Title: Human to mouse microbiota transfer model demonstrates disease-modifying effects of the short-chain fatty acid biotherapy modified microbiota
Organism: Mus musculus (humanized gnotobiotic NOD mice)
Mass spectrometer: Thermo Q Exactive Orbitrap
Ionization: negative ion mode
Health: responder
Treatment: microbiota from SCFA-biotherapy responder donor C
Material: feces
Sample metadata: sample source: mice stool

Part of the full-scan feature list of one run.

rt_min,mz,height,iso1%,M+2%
16.67,115.0035,3.7e6,5,-
16.84,160.9491,1.1e7,3,2
16.92,116.9594,1.4e7,-,-
16.98,94.9804,3.8e6,-,-
16.99,139.9753,4.3e6,-,-
17.10,317.1459,1.7e8,13,2
17.10,355.1021,1.6e7,14,-
17.10,339.1288,4.8e6,16,-
17.10,635.2993,4.4e6,31,7
17.33,307.1507,4.1e6,13,-
17.42,420.1551,3.1e6,21,6
17.50,381.1079,3.0e6,15,-
17.84,454.2050,5.2e6,-,-
17.95,237.0402,3.2e6,12,2
18.40,335.1568,1.2e7,14,2
18.59,96.9599,5.1e6,-,-
18.67,96.9599,1.0e7,-,-
18.76,96.9599,1.4e7,-,-
19.04,138.9705,9.6e6,3,7
19.35,275.0228,9.8e6,11,4
20.36,385.0923,3.0e6,22,4
20.41,94.9804,3.2e6,-,-
21.05,445.2408,5.9e6,21,4
21.53,317.1462,6.9e6,14,-
21.60,90.9712,3.5e6,-,-
22.21,145.0980,6.5e6,6,-
22.77,90.9712,3.1e6,-,-
22.97,90.9712,3.0e6,-,-
23.49,173.1041,5.5e6,-,-
23.70,90.9712,3.3e6,-,-
24.97,90.9712,3.4e6,-,-
26.04,90.9712,3.7e6,-,-
26.55,90.9711,3.8e6,-,-
27.16,256.9189,3.5e6,-,-
27.17,94.9804,3.0e7,0,4
27.37,166.0540,6.4e6,6,5
27.46,283.2637,8.5e6,21,3
27.46,227.2012,8.4e6,-,-
27.48,513.3281,1.1e7,-,-
27.49,255.2325,2.1e7,18,2
27.49,451.3279,1.5e7,28,5
27.49,514.3242,1.1e7,-,-
27.49,225.1604,1.1e7,14,-
27.49,739.4962,7.0e6,50,-
27.49,487.3047,3.2e6,33,36
27.51,677.4950,5.7e6,41,-
28.51,515.3270,3.1e6,-,-
